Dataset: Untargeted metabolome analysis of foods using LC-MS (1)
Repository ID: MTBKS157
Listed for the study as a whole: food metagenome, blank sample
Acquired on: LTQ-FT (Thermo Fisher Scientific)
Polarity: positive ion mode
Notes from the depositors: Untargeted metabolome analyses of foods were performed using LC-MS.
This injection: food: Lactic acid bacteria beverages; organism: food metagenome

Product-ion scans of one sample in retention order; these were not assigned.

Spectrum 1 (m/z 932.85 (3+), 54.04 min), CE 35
m=724.877 i=20
m=893.466 i=57
m=1151.920 i=26
m=1177.838 i=54
m=1283.026 i=22
m=1892.249 i=23
m=1900.919 i=59
m=1919.091 i=31
m=1922.256 i=31
m=1934.834 i=22
m=1936.531 i=100
m=1943.111 i=94
m=1944.924 i=24
m=1952.367 i=40
m=1972.551 i=22
m=1976.867 i=23
m=1991.629 i=20
m=1997.784 i=56

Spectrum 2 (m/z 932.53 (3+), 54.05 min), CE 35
m=822.427 i=7
m=893.260 i=29
m=1027.124 i=12
m=1177.714 i=24
m=1282.846 i=18
m=1934.336 i=6
m=1938.493 i=11
m=1950.627 i=20
m=1955.344 i=10
m=1961.450 i=10
m=1963.297 i=19
m=1967.226 i=13
m=1972.089 i=14
m=1973.181 i=34
m=1984.437 i=100
m=1986.641 i=6
m=1987.718 i=7
m=1998.582 i=42

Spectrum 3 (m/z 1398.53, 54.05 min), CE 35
m=535.389 i=10
m=543.208 i=14
m=686.536 i=9
m=914.488 i=13
m=961.274 i=10
m=1073.797 i=18
m=1095.169 i=10
m=1124.654 i=11
m=1151.714 i=18
m=1153.243 i=8
m=1205.970 i=12
m=1282.869 i=67
m=1283.625 i=27
m=1332.107 i=19
m=1334.624 i=17
m=1337.546 i=10
m=1339.584 i=100
m=1371.948 i=18

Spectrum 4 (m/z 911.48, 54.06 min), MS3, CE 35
m=370.547 i=22
m=374.307 i=13
m=378.484 i=46
m=484.332 i=20
m=512.554 i=11
m=518.079 i=13
m=617.587 i=14
m=625.458 i=26
m=626.168 i=12
m=689.646 i=16
m=722.486 i=14
m=765.941 i=21
m=801.574 i=13
m=822.797 i=25
m=851.198 i=29
m=861.740 i=16
m=873.732 i=100
m=874.792 i=38

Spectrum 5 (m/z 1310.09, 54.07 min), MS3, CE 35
m=648.256 i=26
m=864.717 i=43
m=902.308 i=34
m=946.534 i=40
m=975.478 i=54
m=1032.545 i=33
m=1043.199 i=69
m=1077.941 i=47
m=1124.994 i=82
m=1166.830 i=36
m=1203.481 i=64
m=1204.721 i=49
m=1219.744 i=30
m=1238.713 i=35
m=1244.201 i=65
m=1245.114 i=44
m=1253.120 i=100
m=1254.768 i=28

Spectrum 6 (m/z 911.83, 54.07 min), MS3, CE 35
m=410.520 i=11
m=512.088 i=21
m=627.302 i=23
m=658.052 i=12
m=667.773 i=20
m=671.984 i=16
m=685.256 i=56
m=716.183 i=10
m=722.861 i=10
m=730.392 i=25
m=786.513 i=11
m=803.819 i=100
m=806.275 i=10
m=809.607 i=10
m=822.537 i=42
m=835.216 i=37
m=837.402 i=12
m=886.748 i=10

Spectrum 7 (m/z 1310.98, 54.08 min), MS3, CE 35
m=495.116 i=27
m=596.049 i=30
m=670.392 i=43
m=677.575 i=62
m=688.303 i=39
m=801.407 i=100
m=848.293 i=34
m=869.436 i=96
m=1043.912 i=30
m=1092.119 i=73
m=1099.445 i=78
m=1108.386 i=30
m=1155.896 i=77
m=1157.239 i=37
m=1173.271 i=28
m=1179.815 i=56
m=1205.894 i=32
m=1212.724 i=58

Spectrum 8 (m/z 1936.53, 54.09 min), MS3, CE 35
m=1818.453 i=17
m=1827.104 i=14
m=1832.081 i=47
m=1868.246 i=23
m=1875.559 i=17
m=1890.969 i=19
m=1906.809 i=27
m=1907.736 i=100
m=1908.956 i=31
m=1914.885 i=20
m=1920.898 i=13
m=1922.201 i=13
m=1928.833 i=69
m=1929.856 i=13
m=1930.628 i=83
m=1931.883 i=14
m=1932.791 i=35
m=1934.955 i=13

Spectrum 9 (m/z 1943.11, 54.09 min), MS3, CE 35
m=1842.843 i=20
m=1867.607 i=12
m=1875.451 i=12
m=1892.679 i=17
m=1912.223 i=29
m=1915.966 i=14
m=1917.515 i=63
m=1918.224 i=15
m=1919.397 i=24
m=1920.477 i=18
m=1923.869 i=12
m=1927.979 i=21
m=1929.457 i=10
m=1931.281 i=100
m=1932.537 i=14
m=1933.861 i=13
m=1937.072 i=18
m=1937.997 i=13

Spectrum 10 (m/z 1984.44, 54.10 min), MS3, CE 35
m=1865.612 i=47
m=1873.360 i=30
m=1890.908 i=32
m=1895.021 i=17
m=1897.688 i=22
m=1919.733 i=25
m=1941.033 i=38
m=1943.074 i=41
m=1944.380 i=17
m=1947.053 i=83
m=1957.784 i=41
m=1958.479 i=34
m=1961.247 i=26
m=1968.055 i=35
m=1970.924 i=70
m=1974.767 i=76
m=1976.132 i=100
m=1981.385 i=19

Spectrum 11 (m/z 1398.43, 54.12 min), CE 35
m=406.792 i=28
m=554.647 i=92
m=1074.613 i=39
m=1152.816 i=15
m=1177.667 i=100
m=1205.818 i=74
m=1264.953 i=41
m=1269.370 i=41
m=1339.807 i=70
m=1354.041 i=80
m=1355.081 i=74

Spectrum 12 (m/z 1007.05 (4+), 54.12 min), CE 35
m=1916.028 i=19
m=1934.540 i=52
m=1948.905 i=12
m=1952.411 i=11
m=1958.026 i=14
m=1959.438 i=10
m=1967.847 i=9
m=1973.351 i=9
m=1975.691 i=100
m=1979.645 i=8
m=1981.620 i=8
m=1982.914 i=8
m=1984.154 i=48
m=1985.777 i=72
m=1993.679 i=8
m=1994.868 i=25
m=1998.779 i=11
m=1999.641 i=17

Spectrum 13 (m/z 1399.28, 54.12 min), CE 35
m=528.088 i=77
m=576.270 i=20
m=591.678 i=24
m=783.740 i=83
m=947.899 i=33
m=1033.555 i=25
m=1095.909 i=38
m=1151.805 i=55
m=1152.817 i=48
m=1189.529 i=44
m=1190.366 i=31
m=1206.752 i=50
m=1247.933 i=20
m=1264.664 i=30
m=1265.985 i=21
m=1283.915 i=100
m=1303.668 i=72
m=1340.347 i=65

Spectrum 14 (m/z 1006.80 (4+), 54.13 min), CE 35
m=1924.816 i=15
m=1934.168 i=10
m=1950.248 i=20
m=1954.108 i=48
m=1962.950 i=13
m=1964.994 i=15
m=1979.384 i=81
m=1981.146 i=8
m=1983.904 i=10
m=1985.338 i=19
m=1986.588 i=100
m=1990.341 i=15
m=1991.209 i=18
m=1992.492 i=19
m=1994.537 i=36
m=1995.556 i=10
m=1996.954 i=53
m=1998.617 i=76

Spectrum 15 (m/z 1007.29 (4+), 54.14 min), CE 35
m=1709.274 i=15
m=1855.681 i=14
m=1882.107 i=19
m=1922.366 i=100
m=1927.196 i=41
m=1931.142 i=10
m=1936.166 i=19
m=1939.450 i=8
m=1967.572 i=17
m=1974.861 i=11
m=1975.656 i=30
m=1976.990 i=10
m=1979.214 i=10
m=1987.240 i=22
m=1988.898 i=28
m=1989.997 i=10
m=1994.408 i=17
m=1995.343 i=11

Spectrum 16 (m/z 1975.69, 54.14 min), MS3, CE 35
m=1792.581 i=20
m=1847.711 i=15
m=1855.727 i=33
m=1878.892 i=10
m=1907.485 i=18
m=1909.074 i=100
m=1912.857 i=7
m=1925.492 i=10
m=1933.170 i=46
m=1939.563 i=18
m=1941.215 i=17
m=1943.059 i=13
m=1947.514 i=60
m=1950.301 i=12
m=1951.769 i=10
m=1957.975 i=47
m=1969.290 i=12
m=1973.825 i=7

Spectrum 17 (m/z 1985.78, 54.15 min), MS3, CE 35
m=1853.931 i=16
m=1854.769 i=42
m=1875.756 i=15
m=1925.005 i=23
m=1932.286 i=37
m=1943.141 i=62
m=1949.012 i=27
m=1956.654 i=67
m=1958.543 i=43
m=1962.170 i=29
m=1967.267 i=44
m=1969.188 i=80
m=1972.284 i=100
m=1973.197 i=19
m=1975.587 i=49
m=1978.229 i=20
m=1979.871 i=18
m=1983.069 i=77

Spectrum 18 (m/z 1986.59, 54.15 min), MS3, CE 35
m=1879.029 i=33
m=1894.979 i=22
m=1917.241 i=27
m=1919.749 i=28
m=1932.965 i=100
m=1941.141 i=35
m=1952.025 i=54
m=1958.316 i=58
m=1959.574 i=39
m=1961.946 i=23
m=1964.423 i=60
m=1966.318 i=25
m=1967.727 i=45
m=1969.469 i=43
m=1976.744 i=77
m=1980.854 i=58
m=1981.915 i=62
m=1984.611 i=47

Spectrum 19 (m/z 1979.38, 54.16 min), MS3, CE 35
m=1849.582 i=7
m=1914.948 i=6
m=1916.045 i=8
m=1917.408 i=24
m=1923.466 i=7
m=1929.065 i=11
m=1942.795 i=7
m=1947.531 i=52
m=1948.320 i=9
m=1949.767 i=5
m=1953.913 i=9
m=1962.250 i=23
m=1965.743 i=9
m=1966.832 i=11
m=1968.583 i=100
m=1969.988 i=8
m=1971.807 i=6
m=1977.554 i=8

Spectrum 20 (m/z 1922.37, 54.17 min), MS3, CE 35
m=1785.313 i=8
m=1795.389 i=5
m=1798.849 i=8
m=1810.278 i=6
m=1825.639 i=7
m=1836.064 i=5
m=1865.518 i=5
m=1880.495 i=11
m=1883.723 i=5
m=1888.512 i=7
m=1892.813 i=5
m=1898.484 i=100
m=1906.513 i=18
m=1910.356 i=5
m=1911.628 i=31
m=1915.892 i=5
m=1917.474 i=8
m=1919.857 i=27

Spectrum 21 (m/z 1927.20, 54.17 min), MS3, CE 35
m=1654.889 i=7
m=1679.857 i=7
m=1751.023 i=8
m=1803.044 i=7
m=1858.607 i=21
m=1869.244 i=12
m=1869.893 i=7
m=1871.428 i=36
m=1874.968 i=100
m=1891.312 i=14
m=1892.047 i=8
m=1894.692 i=16
m=1911.407 i=13
m=1913.344 i=15
m=1914.722 i=11
m=1915.883 i=8
m=1922.749 i=41
m=1924.039 i=43

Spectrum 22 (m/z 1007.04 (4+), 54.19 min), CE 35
m=1890.717 i=7
m=1923.448 i=9
m=1936.246 i=8
m=1941.419 i=36
m=1942.487 i=19
m=1943.190 i=23
m=1947.232 i=11
m=1962.877 i=8
m=1966.866 i=6
m=1968.473 i=8
m=1978.545 i=13
m=1982.774 i=8
m=1989.122 i=7
m=1990.357 i=10
m=1991.734 i=47
m=1993.139 i=18
m=1996.527 i=56
m=1998.766 i=100

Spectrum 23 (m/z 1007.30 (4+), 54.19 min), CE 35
m=968.137 i=8
m=1839.425 i=18
m=1883.963 i=8
m=1904.246 i=7
m=1913.046 i=17
m=1936.139 i=12
m=1965.217 i=100
m=1967.194 i=9
m=1968.623 i=7
m=1971.622 i=32
m=1973.830 i=22
m=1977.415 i=13
m=1978.922 i=11
m=1980.860 i=7
m=1984.019 i=14
m=1986.109 i=51
m=1993.962 i=8
m=1998.913 i=12

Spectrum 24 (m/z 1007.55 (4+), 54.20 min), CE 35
m=1895.097 i=26
m=1908.137 i=11
m=1922.464 i=16
m=1937.662 i=21
m=1943.977 i=10
m=1945.990 i=10
m=1957.696 i=11
m=1958.568 i=12
m=1966.451 i=61
m=1971.062 i=16
m=1973.128 i=60
m=1980.468 i=42
m=1982.675 i=12
m=1983.605 i=9
m=1985.607 i=100
m=1991.434 i=9
m=1994.932 i=17
m=1995.640 i=15

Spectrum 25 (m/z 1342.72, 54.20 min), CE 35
m=610.580 i=27
m=976.333 i=28
m=1026.717 i=40
m=1044.700 i=36
m=1298.859 i=100

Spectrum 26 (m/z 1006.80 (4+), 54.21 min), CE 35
m=1902.343 i=22
m=1925.998 i=21
m=1929.897 i=32
m=1936.124 i=54
m=1940.006 i=33
m=1959.542 i=63
m=1963.151 i=33
m=1965.756 i=100
m=1969.976 i=20
m=1970.833 i=16
m=1973.396 i=76
m=1976.664 i=44
m=1978.782 i=36
m=1984.365 i=30
m=1987.625 i=29
m=1994.595 i=33
m=1996.489 i=18
m=1999.823 i=75

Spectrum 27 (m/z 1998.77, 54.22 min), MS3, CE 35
m=1777.421 i=21
m=1886.717 i=24
m=1896.306 i=13
m=1903.296 i=27
m=1925.112 i=58
m=1943.993 i=33
m=1960.112 i=41
m=1970.366 i=90
m=1972.971 i=77
m=1974.105 i=52
m=1974.779 i=22
m=1976.020 i=59
m=1977.090 i=100
m=1980.408 i=30
m=1984.820 i=38
m=1987.265 i=21
m=1989.372 i=13
m=1994.349 i=13

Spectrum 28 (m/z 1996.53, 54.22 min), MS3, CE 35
m=1791.709 i=28
m=1815.013 i=22
m=1911.048 i=23
m=1917.382 i=14
m=1926.697 i=40
m=1928.089 i=42
m=1946.279 i=86
m=1948.443 i=19
m=1950.628 i=27
m=1952.654 i=53
m=1955.472 i=32
m=1964.261 i=15
m=1970.544 i=100
m=1978.500 i=18
m=1981.715 i=22
m=1988.611 i=54
m=1989.840 i=74
m=1991.513 i=74

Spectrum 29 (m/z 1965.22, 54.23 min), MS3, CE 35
m=1836.859 i=5
m=1871.604 i=11
m=1891.823 i=5
m=1903.413 i=12
m=1912.098 i=100
m=1914.306 i=13
m=1915.666 i=7
m=1924.438 i=17
m=1925.523 i=14
m=1930.225 i=5
m=1934.352 i=6
m=1944.729 i=20
m=1954.592 i=12
m=1956.626 i=10
m=1958.691 i=7
m=1960.732 i=7
m=1961.381 i=8
m=1962.752 i=6

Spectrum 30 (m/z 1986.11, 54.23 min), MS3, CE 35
m=1849.098 i=100
m=1902.925 i=29
m=1904.030 i=13
m=1919.054 i=19
m=1920.743 i=32
m=1931.949 i=90
m=1933.588 i=32
m=1935.056 i=20
m=1935.969 i=17
m=1945.727 i=14
m=1947.762 i=23
m=1958.792 i=18
m=1965.911 i=16
m=1971.142 i=37
m=1973.063 i=24
m=1975.125 i=30
m=1977.450 i=57
m=1982.613 i=68

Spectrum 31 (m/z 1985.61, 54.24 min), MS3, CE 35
m=1899.706 i=11
m=1902.661 i=67
m=1903.992 i=15
m=1912.073 i=53
m=1920.324 i=15
m=1922.702 i=39
m=1925.910 i=17
m=1933.872 i=100
m=1936.208 i=13
m=1940.005 i=27
m=1950.928 i=51
m=1952.431 i=75
m=1963.229 i=58
m=1970.103 i=14
m=1974.856 i=38
m=1976.662 i=17
m=1981.589 i=100
m=1983.236 i=91

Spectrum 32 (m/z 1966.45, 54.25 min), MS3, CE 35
m=1833.834 i=14
m=1872.717 i=8
m=1881.033 i=40
m=1924.495 i=9
m=1927.421 i=100
m=1931.091 i=9
m=1936.813 i=31
m=1940.243 i=15
m=1943.973 i=61
m=1944.664 i=9
m=1949.419 i=12
m=1950.542 i=40
m=1952.277 i=23
m=1953.745 i=16
m=1956.639 i=15
m=1961.772 i=8
m=1962.616 i=10
m=1963.525 i=24

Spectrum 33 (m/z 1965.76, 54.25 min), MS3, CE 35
m=1802.561 i=20
m=1869.243 i=14
m=1874.454 i=9
m=1876.281 i=19
m=1888.042 i=9
m=1897.034 i=11
m=1913.472 i=9
m=1916.023 i=11
m=1917.201 i=19
m=1929.126 i=16
m=1931.121 i=15
m=1932.468 i=18
m=1934.154 i=11
m=1938.198 i=13
m=1941.417 i=100
m=1948.498 i=7
m=1953.921 i=9
m=1960.490 i=10

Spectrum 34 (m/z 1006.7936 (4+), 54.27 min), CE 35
m=1898.794 i=18
m=1938.609 i=18
m=1939.549 i=23
m=1946.311 i=90
m=1950.769 i=100
m=1955.885 i=40
m=1960.419 i=22
m=1961.965 i=24
m=1966.485 i=65
m=1972.115 i=19
m=1981.705 i=38
m=1986.057 i=50
m=1988.660 i=20
m=1989.711 i=44
m=1992.793 i=38
m=1996.902 i=17
m=1998.571 i=23
m=1999.641 i=36

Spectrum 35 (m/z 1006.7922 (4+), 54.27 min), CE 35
m=968.806 i=36
m=969.812 i=24
m=989.990 i=30
m=1839.702 i=16
m=1902.488 i=22
m=1923.723 i=100
m=1929.818 i=22
m=1940.409 i=18
m=1949.061 i=14
m=1957.267 i=23
m=1964.357 i=13
m=1966.124 i=34
m=1966.889 i=19
m=1971.185 i=70
m=1977.315 i=78
m=1979.521 i=29
m=1985.799 i=16
m=1988.313 i=62

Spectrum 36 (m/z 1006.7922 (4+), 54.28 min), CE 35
m=1794.397 i=18
m=1941.476 i=26
m=1947.847 i=14
m=1961.501 i=15
m=1966.105 i=16
m=1970.178 i=41
m=1971.743 i=17
m=1973.786 i=24
m=1975.628 i=16
m=1976.313 i=46
m=1981.706 i=33
m=1985.238 i=34
m=1989.016 i=17
m=1990.611 i=76
m=1992.306 i=44
m=1996.131 i=28
m=1998.537 i=100
m=1999.345 i=71

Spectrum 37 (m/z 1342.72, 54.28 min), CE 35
m=424.348 i=19
m=583.513 i=14
m=587.959 i=30
m=929.629 i=11
m=949.070 i=19
m=1057.620 i=100
m=1071.630 i=34
m=1073.001 i=47
m=1156.622 i=36
m=1164.564 i=7
m=1248.464 i=37
m=1256.141 i=15
m=1271.595 i=57
m=1312.734 i=11

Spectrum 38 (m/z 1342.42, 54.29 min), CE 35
m=1129.152 i=100

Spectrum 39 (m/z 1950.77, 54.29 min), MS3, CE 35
m=1821.307 i=9
m=1861.562 i=8
m=1868.318 i=8
m=1874.162 i=15
m=1875.314 i=49
m=1877.153 i=8
m=1878.363 i=16
m=1891.984 i=13
m=1906.327 i=8
m=1921.323 i=30
m=1925.024 i=8
m=1936.520 i=17
m=1937.815 i=36
m=1942.454 i=12
m=1943.924 i=21
m=1946.725 i=100
m=1948.169 i=11
m=1949.118 i=9

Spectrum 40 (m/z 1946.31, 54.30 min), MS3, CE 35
m=1819.497 i=5
m=1841.139 i=7
m=1859.976 i=9
m=1868.166 i=4
m=1879.763 i=13
m=1881.668 i=13
m=1901.293 i=10
m=1905.224 i=5
m=1906.718 i=100
m=1909.677 i=7
m=1912.115 i=6
m=1913.104 i=8
m=1918.386 i=19
m=1933.911 i=5
m=1935.979 i=9
m=1942.222 i=6
m=1943.037 i=48

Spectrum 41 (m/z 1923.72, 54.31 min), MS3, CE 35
m=1765.858 i=6
m=1787.068 i=6
m=1803.271 i=6
m=1807.003 i=6
m=1818.093 i=15
m=1847.102 i=6
m=1857.103 i=22
m=1868.334 i=26
m=1877.901 i=9
m=1881.085 i=7
m=1889.739 i=6
m=1893.931 i=10
m=1904.094 i=78
m=1906.333 i=8
m=1910.698 i=8
m=1915.004 i=100
m=1918.083 i=17
m=1919.096 i=12

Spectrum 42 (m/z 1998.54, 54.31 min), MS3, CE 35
m=1831.934 i=16
m=1858.289 i=42
m=1884.273 i=11
m=1904.716 i=23
m=1926.234 i=57
m=1927.150 i=45
m=1929.051 i=100
m=1954.046 i=19
m=1957.734 i=9
m=1968.374 i=15
m=1973.452 i=15
m=1974.892 i=13
m=1981.738 i=44
m=1987.875 i=35
m=1991.079 i=13
m=1992.349 i=80
m=1993.889 i=11
m=1994.901 i=13

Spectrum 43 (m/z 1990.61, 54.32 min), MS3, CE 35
m=1933.106 i=15
m=1937.985 i=13
m=1941.209 i=11
m=1944.715 i=26
m=1945.819 i=16
m=1951.357 i=100
m=1958.333 i=54
m=1960.841 i=40
m=1966.438 i=23
m=1969.799 i=13
m=1972.939 i=12
m=1974.782 i=13
m=1976.911 i=28
m=1981.920 i=35
m=1984.653 i=16
m=1985.433 i=83
m=1987.582 i=20
m=1988.873 i=24

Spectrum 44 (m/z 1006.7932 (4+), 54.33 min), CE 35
m=968.550 i=21
m=969.725 i=18
m=989.904 i=17
m=1057.599 i=16
m=1841.788 i=11
m=1904.029 i=52
m=1911.366 i=21
m=1920.865 i=17
m=1925.403 i=10
m=1962.719 i=21
m=1963.580 i=9
m=1971.508 i=12
m=1976.183 i=67
m=1982.173 i=31
m=1989.923 i=13
m=1991.648 i=100
m=1992.737 i=29
m=1995.947 i=15

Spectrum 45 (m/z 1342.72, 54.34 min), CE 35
m=1057.790 i=100

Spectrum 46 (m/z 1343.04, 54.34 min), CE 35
m=928.945 i=9
m=968.493 i=7
m=971.019 i=33
m=1045.055 i=36
m=1057.794 i=18
m=1058.669 i=14
m=1103.103 i=18
m=1259.683 i=5
m=1292.730 i=100
m=1293.578 i=4
m=1309.228 i=68

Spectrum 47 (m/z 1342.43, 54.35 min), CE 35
m=522.735 i=85
m=552.907 i=43
m=563.378 i=39
m=1315.185 i=100

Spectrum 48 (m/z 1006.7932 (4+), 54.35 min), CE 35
m=968.669 i=29
m=969.837 i=52
m=990.373 i=14
m=1057.548 i=13
m=1484.436 i=16
m=1897.266 i=59
m=1901.851 i=15
m=1933.110 i=15
m=1937.769 i=75
m=1945.421 i=16
m=1949.109 i=21
m=1952.876 i=19
m=1969.671 i=29
m=1975.356 i=79
m=1985.018 i=20
m=1986.628 i=24
m=1992.413 i=100
m=1995.892 i=42

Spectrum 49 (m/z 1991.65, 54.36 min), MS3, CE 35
m=1848.593 i=5
m=1953.021 i=5
m=1957.559 i=4
m=1979.654 i=100

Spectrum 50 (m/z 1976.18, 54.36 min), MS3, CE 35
m=1792.644 i=6
m=1824.707 i=6
m=1842.568 i=5
m=1873.530 i=41
m=1886.778 i=5
m=1903.241 i=4
m=1907.330 i=51
m=1925.233 i=15
m=1926.209 i=4
m=1942.166 i=4
m=1945.477 i=5
m=1949.003 i=7
m=1950.105 i=6
m=1954.346 i=6
m=1955.043 i=6
m=1970.797 i=27
m=1973.253 i=21
m=1974.085 i=100

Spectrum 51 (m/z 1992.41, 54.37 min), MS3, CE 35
m=1875.686 i=4
m=1896.310 i=6
m=1925.189 i=7
m=1962.331 i=12
m=1965.489 i=7
m=1968.542 i=4
m=1979.160 i=100
m=1982.613 i=6
m=1984.701 i=7
m=1985.312 i=11
m=1987.060 i=4
m=1988.029 i=8

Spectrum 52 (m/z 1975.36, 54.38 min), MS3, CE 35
m=1845.981 i=60
m=1905.388 i=30
m=1909.093 i=25
m=1915.585 i=69
m=1916.813 i=26
m=1928.128 i=48
m=1930.907 i=54
m=1932.169 i=35
m=1939.568 i=19
m=1940.287 i=35
m=1944.010 i=100
m=1944.683 i=74
m=1945.899 i=49
m=1954.985 i=38
m=1959.653 i=64
m=1966.002 i=94
m=1969.627 i=33
m=1972.822 i=77

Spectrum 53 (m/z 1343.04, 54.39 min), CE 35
m=518.660 i=26
m=746.288 i=42
m=1032.577 i=27
m=1057.845 i=100
m=1072.228 i=22
m=1234.574 i=26

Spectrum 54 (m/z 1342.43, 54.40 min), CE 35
m=759.787 i=31
m=890.016 i=20
m=907.562 i=100
m=1240.690 i=23

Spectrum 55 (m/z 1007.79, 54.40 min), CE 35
m=475.134 i=9
m=583.377 i=6
m=727.222 i=6
m=776.433 i=5
m=798.213 i=13
m=809.397 i=6
m=868.290 i=10
m=890.652 i=6
m=899.954 i=6
m=908.532 i=11
m=945.158 i=32
m=957.262 i=19
m=968.723 i=24
m=969.964 i=100
m=970.831 i=14
m=971.985 i=10
m=989.743 i=13
m=990.548 i=35

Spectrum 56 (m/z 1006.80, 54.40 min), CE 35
m=341.174 i=100
m=605.653 i=16
m=643.225 i=33
m=892.766 i=15
m=893.471 i=37
m=909.798 i=86
m=936.715 i=33

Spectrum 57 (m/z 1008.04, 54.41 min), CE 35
m=584.053 i=20
m=707.259 i=12
m=798.342 i=34
m=851.263 i=10
m=858.881 i=19
m=908.538 i=26
m=936.204 i=11
m=960.504 i=12
m=965.639 i=13
m=966.267 i=10
m=968.809 i=89
m=969.700 i=100
m=970.383 i=55
m=985.537 i=9
m=989.835 i=17
m=990.542 i=78
m=991.328 i=12
m=995.840 i=10

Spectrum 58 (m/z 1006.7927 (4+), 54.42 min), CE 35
m=968.950 i=22
m=969.776 i=48
m=990.036 i=23
m=1877.433 i=23
m=1923.991 i=29
m=1928.263 i=65
m=1939.921 i=24
m=1946.002 i=53
m=1948.263 i=32
m=1957.997 i=100
m=1961.786 i=23
m=1973.259 i=17
m=1975.981 i=18
m=1984.202 i=74
m=1988.868 i=19
m=1993.575 i=21
m=1997.471 i=19
m=1999.088 i=34

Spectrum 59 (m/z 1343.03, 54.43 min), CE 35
m=723.756 i=100
m=1099.166 i=92

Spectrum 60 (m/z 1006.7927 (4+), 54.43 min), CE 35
m=968.795 i=39
m=969.799 i=41
m=1901.583 i=62
m=1918.917 i=45
m=1930.426 i=21
m=1938.175 i=33
m=1950.254 i=39
m=1951.092 i=33
m=1954.084 i=69
m=1975.031 i=26
m=1977.323 i=67
m=1980.028 i=23
m=1981.728 i=23
m=1985.478 i=23
m=1986.781 i=100
m=1992.621 i=18
m=1996.118 i=38
m=1999.681 i=27

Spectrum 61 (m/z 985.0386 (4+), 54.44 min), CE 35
m=924.930 i=13
m=1057.525 i=9
m=1921.833 i=11
m=1938.910 i=12
m=1950.596 i=19
m=1951.788 i=13
m=1957.489 i=9
m=1962.839 i=11
m=1976.668 i=9
m=1984.560 i=12
m=1985.585 i=20
m=1989.523 i=13
m=1990.384 i=27
m=1992.202 i=100
m=1994.495 i=41
m=1996.777 i=76
m=1998.696 i=12
m=1999.819 i=13

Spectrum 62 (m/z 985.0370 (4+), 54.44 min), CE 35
m=1897.719 i=9
m=1899.928 i=10
m=1938.015 i=5
m=1941.247 i=8
m=1943.402 i=5
m=1960.895 i=14
m=1965.030 i=4
m=1967.245 i=10
m=1979.303 i=6
m=1982.442 i=38
m=1984.097 i=10
m=1985.064 i=20
m=1986.318 i=7
m=1987.368 i=6
m=1997.245 i=100
m=1998.130 i=4
m=1998.985 i=8

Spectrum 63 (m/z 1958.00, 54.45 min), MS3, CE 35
m=1823.811 i=36
m=1854.219 i=31
m=1870.705 i=17
m=1874.321 i=14
m=1878.749 i=20
m=1893.019 i=79
m=1895.546 i=16
m=1898.662 i=42
m=1899.304 i=30
m=1918.859 i=15
m=1921.044 i=14
m=1930.885 i=100
m=1932.135 i=43
m=1942.406 i=16
m=1945.918 i=62
m=1947.341 i=12
m=1954.296 i=14
m=1955.171 i=50

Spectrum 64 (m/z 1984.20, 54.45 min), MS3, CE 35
m=1835.585 i=14
m=1878.231 i=42
m=1912.125 i=19
m=1914.338 i=27
m=1916.522 i=37
m=1925.507 i=22
m=1933.972 i=15
m=1940.459 i=19
m=1955.366 i=91
m=1956.469 i=51
m=1968.836 i=58
m=1969.812 i=13
m=1973.861 i=35
m=1978.073 i=32
m=1978.887 i=52
m=1979.612 i=100
m=1980.266 i=15
m=1981.856 i=23

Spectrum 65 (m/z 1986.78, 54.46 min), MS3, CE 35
m=1866.528 i=27
m=1873.043 i=43
m=1909.948 i=25
m=1911.674 i=23
m=1925.266 i=35
m=1929.041 i=100
m=1934.140 i=23
m=1937.013 i=37
m=1939.672 i=26
m=1942.502 i=78
m=1955.106 i=38
m=1957.235 i=81
m=1966.883 i=44
m=1970.984 i=34
m=1974.073 i=29
m=1975.551 i=34
m=1978.890 i=22
m=1981.223 i=26

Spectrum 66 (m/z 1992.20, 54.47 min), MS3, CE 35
m=1885.428 i=15
m=1916.741 i=20
m=1930.794 i=12
m=1941.080 i=18
m=1950.873 i=21
m=1960.543 i=19
m=1964.855 i=68
m=1965.660 i=62
m=1968.278 i=100
m=1970.258 i=54
m=1975.951 i=87
m=1979.406 i=59
m=1980.630 i=24
m=1983.385 i=16
m=1985.211 i=28
m=1986.649 i=15
m=1987.535 i=14
m=1988.906 i=12

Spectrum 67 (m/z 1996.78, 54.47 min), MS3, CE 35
m=1911.775 i=100
m=1944.453 i=14
m=1953.925 i=42
m=1960.181 i=23
m=1964.252 i=67
m=1967.095 i=38
m=1969.677 i=21
m=1970.901 i=18
m=1972.778 i=15
m=1975.435 i=47
m=1979.788 i=34
m=1981.479 i=26
m=1982.214 i=20
m=1983.548 i=24
m=1989.274 i=20
m=1990.400 i=49
m=1991.933 i=19
m=1995.035 i=14

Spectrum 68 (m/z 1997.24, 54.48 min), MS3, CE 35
m=1920.583 i=45
m=1922.032 i=22
m=1927.816 i=10
m=1941.533 i=11
m=1942.367 i=11
m=1945.140 i=16
m=1951.773 i=16
m=1954.494 i=31
m=1956.494 i=58
m=1958.261 i=13
m=1961.404 i=11
m=1970.320 i=23
m=1979.450 i=14
m=1982.466 i=12
m=1989.181 i=21
m=1991.120 i=16
m=1992.185 i=87
m=1993.805 i=100

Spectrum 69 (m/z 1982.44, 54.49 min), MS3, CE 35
m=1793.668 i=26
m=1821.650 i=26
m=1864.663 i=25
m=1900.261 i=14
m=1905.581 i=36
m=1928.855 i=26
m=1931.322 i=36
m=1943.488 i=17
m=1945.356 i=28
m=1950.424 i=100
m=1960.447 i=45
m=1962.485 i=50
m=1965.794 i=23
m=1967.514 i=23
m=1972.080 i=32
m=1975.395 i=30
m=1976.979 i=78
m=1980.582 i=50

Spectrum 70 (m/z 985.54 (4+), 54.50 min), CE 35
m=925.005 i=22
m=947.856 i=47
m=949.348 i=13
m=961.065 i=21
m=1057.781 i=14
m=1844.775 i=23
m=1894.084 i=17
m=1896.395 i=14
m=1908.612 i=15
m=1936.020 i=45
m=1944.505 i=60
m=1946.913 i=65
m=1953.481 i=23
m=1959.263 i=15
m=1960.805 i=83
m=1976.053 i=37
m=1987.042 i=100
m=1990.912 i=29

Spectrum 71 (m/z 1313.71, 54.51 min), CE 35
m=555.657 i=18
m=668.358 i=17
m=810.513 i=70
m=864.641 i=31
m=984.525 i=8
m=994.977 i=18
m=1086.302 i=24
m=1225.224 i=100
m=1289.250 i=47
m=1298.482 i=70
m=1304.517 i=30

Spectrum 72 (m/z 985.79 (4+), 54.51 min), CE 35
m=925.327 i=70
m=943.345 i=17
m=947.788 i=76
m=960.914 i=65
m=963.769 i=18
m=1057.414 i=28
m=1761.213 i=27
m=1897.585 i=15
m=1904.090 i=17
m=1919.467 i=24
m=1934.638 i=22
m=1940.651 i=22
m=1941.407 i=94
m=1947.799 i=66
m=1951.021 i=27
m=1981.895 i=29
m=1985.903 i=100
m=1988.643 i=32

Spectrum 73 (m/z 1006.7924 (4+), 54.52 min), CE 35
m=908.596 i=6
m=968.727 i=15
m=969.908 i=34
m=990.418 i=13
m=1808.514 i=9
m=1930.044 i=8
m=1932.483 i=7
m=1951.603 i=6
m=1965.861 i=7
m=1970.762 i=7
m=1973.209 i=8
m=1974.080 i=17
m=1984.530 i=7
m=1989.225 i=18
m=1990.927 i=7
m=1992.590 i=100
m=1993.739 i=5
m=1995.739 i=21

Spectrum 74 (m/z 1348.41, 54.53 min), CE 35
m=579.664 i=55
m=802.840 i=52
m=892.046 i=66
m=1050.421 i=28
m=1080.435 i=100
m=1133.597 i=59
m=1246.750 i=15
m=1320.022 i=35
